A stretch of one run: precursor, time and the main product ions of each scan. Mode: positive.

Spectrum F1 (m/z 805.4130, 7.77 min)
805.4166 100
568.7402 7
714.3322 7
445.2084 5
787.5447 5
657.3022 4
477.0339 3
300.1403 3
620.1513 3
696.3437 3
730.2651 3
472.2775 3
487.2110 3
763.8452 3

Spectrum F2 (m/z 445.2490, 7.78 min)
404.2338 100
445.2490 53
283.0991 24
109.1055 19
405.2366 17
404.2585 17
428.2757 16
405.2488 15
405.1971 14
270.1031 13
344.1143 13
345.1562 13
323.2071 13
410.2951 12

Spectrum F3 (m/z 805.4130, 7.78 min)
805.4149 100
797.3309 8
443.2679 7
407.2054 6
598.7517 5
637.2399 4
787.3649 4
770.2948 4
685.8987 4
719.2079 4
802.8640 4
670.3921 3
341.2300 3
597.2284 3

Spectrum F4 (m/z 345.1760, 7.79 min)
211.2058 100
327.2900 34
211.2185 33
91.0531 31
182.0565 30
263.1848 29
178.0688 27
93.0724 24
316.2248 22
179.1064 19
328.2340 17
227.1229 17
134.0815 16
159.1253 16

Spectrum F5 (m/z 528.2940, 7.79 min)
207.0677 100
255.1312 64
207.0620 54
506.2712 53
406.1717 51
364.1382 49
375.1948 49
137.0203 48
291.1554 40
331.0714 40
367.2339 40
247.1037 39
399.0290 37
314.0210 36

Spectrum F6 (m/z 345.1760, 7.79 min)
154.1304 100
222.1545 80
345.1757 75
328.3003 73
181.0821 70
81.0693 64
247.1047 64
135.1201 61
211.2066 53
264.1642 50
190.0822 49
194.1613 49
149.1298 48
185.0957 48

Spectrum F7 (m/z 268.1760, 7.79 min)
253.0729 100
164.0061 64
210.1386 58
100.9477 44
237.0545 41
224.1369 37
226.1540 36
232.2492 33
225.1489 31
196.1121 28
208.1107 26
121.1025 24
201.1465 23
199.1240 22

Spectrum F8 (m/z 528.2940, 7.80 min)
528.2997 100
189.0546 66
327.1774 29
320.1866 26
487.2096 25
149.0186 20
330.1676 20
297.0359 18
471.1529 18
217.0726 18
455.2884 18
261.1124 18
385.6920 18
430.1927 17

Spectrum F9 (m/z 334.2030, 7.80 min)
119.0866 100
253.0626 59
253.1106 52
291.2346 50
100.1197 49
149.0992 47
316.1765 41
149.1386 40
199.1398 40
98.1012 39
135.0828 37
140.1089 37
279.1523 37
295.1481 37

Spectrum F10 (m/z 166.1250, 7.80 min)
84.9595 100
84.9675 43
124.1159 12
139.0569 10
121.0668 9
79.0544 9
152.0610 9
124.0959 8
81.0743 8
140.0570 8
141.0458 7
91.0549 6
164.0688 6
77.0435 5

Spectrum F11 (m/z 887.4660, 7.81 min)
887.4623 100
782.1960 6
652.1569 4
853.5313 2
871.4074 2
879.3940 2
871.3691 2
816.7979 2
365.1787 2
775.7025 2
569.1624 2
614.2793 2
808.3732 2
673.6383 2

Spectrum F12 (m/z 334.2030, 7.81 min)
109.1089 100
230.1085 95
334.1989 78
295.1309 69
105.0704 65
204.0386 64
91.0604 60
159.1299 60
201.0566 60
309.1738 60
105.0343 56
295.0992 56
220.1436 55
167.1201 53

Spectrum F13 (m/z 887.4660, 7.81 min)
887.4631 100
402.1970 6
830.1303 6
864.6124 6
412.2070 5
595.4805 5
803.9775 4
440.1575 3
609.1859 3
800.3533 3
516.2382 3
545.2882 3
617.9977 3
705.8352 3

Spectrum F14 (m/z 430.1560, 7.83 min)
307.0861 100
307.1010 51
206.9665 24
206.1146 22
184.1354 22
207.0683 13
305.0891 12
235.0959 11
133.0978 10
413.1183 10
149.0238 10
189.0600 10
189.1352 9
208.9780 9

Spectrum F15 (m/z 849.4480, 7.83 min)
849.4415 100
350.2040 9
768.6910 7
472.0706 7
805.1551 6
806.3818 5
842.9995 5
131.0703 5
371.2406 5
615.3265 4
600.2217 4
459.2570 4
634.2113 4
653.2955 4

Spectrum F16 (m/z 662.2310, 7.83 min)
215.0944 100
207.0660 49
265.1064 43
421.1557 17
208.0707 15
266.1046 14
216.0915 13
662.2317 11
133.0910 7
149.0289 7
539.2738 7
625.5297 6
411.1795 6
580.2222 5

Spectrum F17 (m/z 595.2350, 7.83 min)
413.1187 100
355.0780 59
207.0675 42
207.0591 34
413.1371 27
327.1693 20
458.7334 19
295.1432 18
549.2243 18
414.1228 18
531.2917 18
229.0557 18
205.0531 17
349.2142 16

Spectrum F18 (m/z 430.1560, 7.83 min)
307.0873 100
235.0956 22
206.9608 20
207.0702 17
389.1996 15
234.9955 14
221.9857 12
149.0230 11
247.2056 11
233.0007 9
390.1973 9
309.1324 9
390.2318 9
305.0844 8

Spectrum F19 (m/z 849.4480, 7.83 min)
849.4484 100
838.0128 16
567.2717 8
832.3281 8
705.3126 7
550.2233 7
831.4628 6
751.3337 5
754.2374 5
129.0664 4
194.0921 4
707.9868 4
594.3583 4
600.2350 3

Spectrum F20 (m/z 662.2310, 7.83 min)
215.0919 100
207.0682 40
265.1129 31
265.1025 28
581.2374 18
149.0244 16
421.1532 11
580.2515 11
266.1147 10
495.2948 9
446.9458 8
527.2452 6
636.3553 6
662.2386 6

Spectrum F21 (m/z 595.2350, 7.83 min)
413.1341 100
413.1174 84
207.0648 57
595.2426 51
355.0837 44
252.1310 38
421.1682 34
295.1316 32
462.3327 27
428.2314 25
577.2245 24
261.1419 24
510.2472 23
291.1205 23

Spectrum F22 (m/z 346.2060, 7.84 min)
109.1112 100
246.1805 90
346.2028 84
247.9794 83
284.2925 77
84.0604 67
329.0861 62
284.3157 57
256.1792 49
155.0899 48
219.0658 48
290.9803 48
105.0694 46
265.1606 46

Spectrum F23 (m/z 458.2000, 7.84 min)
289.1210 100
289.1084 86
377.1627 45
417.2237 39
417.1972 34
333.1314 32
326.1802 26
266.1637 25
412.3011 24
361.2300 22
158.0943 21
258.1679 20
379.2396 19
387.2727 19

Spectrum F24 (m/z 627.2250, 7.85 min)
215.0923 100
545.2818 36
103.0781 33
157.0540 32
323.6725 30
295.1321 29
216.0948 27
443.0285 26
207.0620 26
373.1781 25
502.6820 25
455.0973 23
433.7370 23
350.1788 22

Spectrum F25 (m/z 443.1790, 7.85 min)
325.2726 100
399.2175 86
402.2401 85
106.0721 72
400.2143 72
129.0728 66
355.2057 62
149.1845 57
146.1422 47
203.0843 47
359.1825 47
343.1728 46
345.1678 46
143.1105 45

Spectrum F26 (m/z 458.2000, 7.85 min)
289.1091 100
289.1216 68
290.1233 37
415.1992 33
416.2380 24
179.1023 24
441.2628 23
383.1887 23
369.1335 21
181.1675 19
332.1936 19
209.1159 18
418.2065 16
327.1630 16

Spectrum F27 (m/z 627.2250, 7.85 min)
627.2203 100
238.1818 76
468.2993 69
207.0611 66
387.1988 63
331.2246 54
536.0125 53
351.2190 42
215.0917 41
545.2755 37
510.2588 36
138.0949 34
207.0714 31
440.2606 29

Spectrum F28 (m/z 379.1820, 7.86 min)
139.0190 100
379.1846 85
343.2353 79
187.0817 72
265.1219 62
365.1264 60
221.1242 57
339.1379 54
337.1877 51
182.1522 49
186.1204 49
134.0176 47
257.1917 47
273.1573 46

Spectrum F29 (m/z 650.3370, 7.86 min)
551.1227 100
522.7761 83
551.1053 64
552.1197 46
527.6995 41
390.6889 33
444.2319 33
420.2621 30
345.1577 29
569.2198 29
615.4147 24
264.1676 23
431.1661 23
435.1348 23

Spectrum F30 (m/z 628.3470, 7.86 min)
238.1793 100
413.1285 95
628.3536 86
387.2183 82
207.0651 77
274.1651 67
215.0943 65
224.1649 53
468.3047 43
387.1963 38
256.1494 33
199.0991 32
149.0309 32
257.1660 31

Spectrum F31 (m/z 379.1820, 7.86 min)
166.0894 100
379.1778 93
349.2125 80
339.1550 76
362.1992 62
321.2379 61
338.1854 57
297.1290 56
251.1693 55
301.1744 52
321.0744 50
192.1445 49
217.0972 49
316.1646 49

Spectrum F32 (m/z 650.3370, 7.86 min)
551.1098 100
434.9640 78
555.3996 78
397.2139 69
438.7331 67
379.2059 59
551.1366 57
560.1937 57
134.0898 48
616.2996 48
369.7072 47
543.7262 40
343.1585 39
477.1789 38

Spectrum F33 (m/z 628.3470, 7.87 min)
224.1630 100
138.0882 42
440.2901 36
238.1767 34
238.1846 34
568.2852 32
479.2591 29
373.1898 28
295.1363 27
207.0698 23
228.1576 23
256.1596 23
201.1139 21
413.1246 21

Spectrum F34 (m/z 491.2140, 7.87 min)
455.2807 100
181.0579 75
181.0908 68
181.0504 59
305.1492 58
434.0980 58
203.1448 57
360.1532 52
451.1238 51
291.2012 48
277.0688 46
376.2199 44
219.0987 42
325.1703 42

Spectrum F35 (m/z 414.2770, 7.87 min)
287.2123 100
276.1245 60
152.1089 44
396.1580 26
333.1685 25
152.1027 24
112.1177 23
316.2139 22
250.1489 21
374.2465 21
373.2060 20
315.2204 20
315.2027 19
194.0427 18

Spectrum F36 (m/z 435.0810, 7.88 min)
335.1266 100
170.9963 90
120.9684 84
272.1044 69
237.1431 68
166.1360 65
361.2049 63
147.1200 60
367.1949 60
373.2627 54
294.1885 53
390.2324 53
359.9244 50
417.2542 49

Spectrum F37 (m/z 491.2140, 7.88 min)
451.2845 100
363.1371 78
447.2729 74
488.2089 72
455.4507 69
307.2473 68
181.0600 63
246.1442 62
265.1661 60
375.2563 58
451.1236 57
473.2468 57
474.2555 54
181.0524 52

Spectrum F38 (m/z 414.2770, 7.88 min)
315.2104 100
287.2111 54
276.1286 33
396.1390 29
373.2821 28
149.0299 25
288.2224 24
287.2218 24
286.1724 24
291.1094 20
373.1974 20
252.1941 18
119.0891 18
170.1174 16

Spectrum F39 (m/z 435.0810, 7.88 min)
121.0522 100
353.1216 92
335.1245 86
207.0645 84
182.1574 80
218.0410 80
287.0894 79
188.0679 76
287.0802 76
86.0970 68
304.1219 62
347.2036 60
349.1670 60
375.2279 60

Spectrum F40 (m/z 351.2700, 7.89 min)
152.1078 100
124.1139 19
100.1149 18
251.2148 13
252.1942 7
153.1096 4

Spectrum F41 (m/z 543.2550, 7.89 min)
248.2029 100
514.7604 67
131.1109 63
500.1166 53
514.2811 52
381.1270 48
525.2618 48
369.2057 47
225.1485 41
215.0471 38
500.3007 35
277.0056 34
330.0814 33
227.1790 32

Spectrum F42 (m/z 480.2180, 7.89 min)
480.2218 100
381.1460 38
327.1797 35
446.0867 30
205.2084 27
104.0533 26
325.6810 25
64.9833 22
380.1657 22
464.2290 22
197.0484 19
224.1283 19
175.1228 19
313.1541 18

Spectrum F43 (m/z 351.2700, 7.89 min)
152.1073 100
100.1134 22
124.1136 14
251.2117 10
153.1123 9
252.2099 4

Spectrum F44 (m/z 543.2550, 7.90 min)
514.2516 100
357.0909 44
534.2775 38
392.1931 38
329.1410 37
515.2783 31
153.0954 29
363.1422 27
488.2458 27
300.0397 23
399.2020 23
327.1908 22
421.2408 22
214.1496 21

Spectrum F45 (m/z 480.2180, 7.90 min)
279.1486 100
399.2506 65
439.2187 59
337.1556 49
241.0801 44
102.0613 40
147.1237 39
207.0678 39
376.3481 37
381.0536 35
276.1972 33
290.2196 33
254.2080 32
339.1768 30

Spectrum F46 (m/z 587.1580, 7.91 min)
207.0639 100
413.1299 42
207.0756 39
413.1143 21
216.0993 19
578.2930 16
529.2529 15
149.0250 14
247.1035 14
157.0498 13
215.0905 12
558.2961 12
406.2285 12
117.0980 9

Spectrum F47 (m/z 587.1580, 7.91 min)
413.1195 100
215.0939 79
207.0716 74
149.0249 66
207.0560 60
413.1391 60
355.0825 56
414.1243 49
174.0330 22
157.0467 18
355.0928 18
97.0651 16
485.1359 16
115.9662 16

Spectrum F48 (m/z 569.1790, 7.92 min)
265.1084 100
323.1479 13
453.1239 11
273.8041 10
229.0427 10
266.1068 10
457.1847 9
511.1590 9
454.1105 8
189.0531 7
207.0731 6
453.1059 6
301.1382 5
207.0629 5

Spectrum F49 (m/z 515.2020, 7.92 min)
319.0669 100
476.1652 94
335.2357 60
194.0988 44
428.2271 38
404.2901 36
228.1113 31
207.0752 30
463.2784 24
395.0820 23
167.1108 22
417.0542 22
453.2931 22
165.0861 21

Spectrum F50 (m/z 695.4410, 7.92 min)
443.2114 100
248.0928 84
205.1485 82
672.3298 80
487.1778 78
596.1815 78
655.3754 69
506.2792 64
207.0649 64
188.1071 62
421.2618 60
401.1926 58
501.5048 58
661.2288 58

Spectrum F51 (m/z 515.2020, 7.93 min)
476.1623 100
428.3404 28
252.2166 20
249.0377 20
344.1918 19
476.1898 19
133.0864 18
229.0461 18
229.0617 17
389.2485 14
430.8175 13
376.1609 13
149.0202 12
288.1626 12

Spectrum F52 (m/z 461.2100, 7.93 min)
138.0924 100
421.2303 90
443.3027 75
461.2054 70
375.1603 63
379.1706 59
449.2809 53
375.1758 52
361.2128 52
378.1103 51
406.1472 46
330.1820 45
93.0774 41
389.2159 41

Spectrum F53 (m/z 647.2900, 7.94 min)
601.2090 100
460.2242 74
485.8249 72
412.1052 69
459.1814 66
517.2051 63
612.3888 59
281.0932 54
550.6566 54
184.9897 51
148.1077 49
412.1163 49
497.3029 49
593.2995 46

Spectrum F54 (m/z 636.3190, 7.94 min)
420.2288 100
555.2578 73
463.1359 64
590.2382 61
371.1830 60
296.2687 59
521.0804 51
192.0789 49
374.0699 47
571.3253 47
537.1995 43
556.3140 41
589.7889 41
516.3462 40

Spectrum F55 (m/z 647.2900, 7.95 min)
647.2836 100
459.2060 24
573.3014 21
149.0268 14
501.3026 12
411.2949 11
460.2139 11
151.0957 10
635.7454 10
221.1377 8
585.8107 8
157.0992 8
103.0810 8
415.2571 8

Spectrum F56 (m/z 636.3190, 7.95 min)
601.3084 100
511.7688 90
618.4265 75
553.7126 70
443.7294 64
402.2289 53
273.1694 49
365.2502 47
601.3547 47
573.3297 45
359.2043 44
141.0706 43
409.2501 43
618.3445 43

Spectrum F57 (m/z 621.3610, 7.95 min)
416.2380 100
565.2154 83
576.1484 79
249.1676 76
561.3823 70
379.1252 61
117.0617 60
397.2252 49
456.2187 47
497.1788 47
203.8141 46
465.5114 46
384.2053 43
586.3282 41

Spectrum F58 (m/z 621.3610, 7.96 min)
621.3702 100
373.1825 6
149.0314 5
416.2333 4
415.2371 4
485.2242 4
559.2043 3
227.1355 3
509.1954 3
612.3102 3
416.1160 3
479.1988 3
526.2026 3
129.0877 2

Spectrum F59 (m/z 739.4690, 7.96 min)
656.8766 100
479.1505 72
700.0842 70
694.2307 67
658.6752 56
393.7130 52
549.1612 47
359.1715 44
109.0664 41
203.0766 41
411.4438 41
361.3264 39
481.2466 39
501.0294 39

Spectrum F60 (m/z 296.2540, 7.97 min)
214.2121 100
214.2240 50
159.1216 46
205.1274 43
177.1315 36
71.0548 32
95.0866 25
149.1347 24
278.1858 15
67.0559 14
205.1339 14
215.2176 13
187.1135 12
135.0843 12

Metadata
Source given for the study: cover crops
Preparation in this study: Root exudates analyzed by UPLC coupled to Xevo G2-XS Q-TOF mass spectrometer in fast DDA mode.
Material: root exudate
Dataset: CoverCrop RootExudates LCMS/MS DDA
Keywords: cover crops
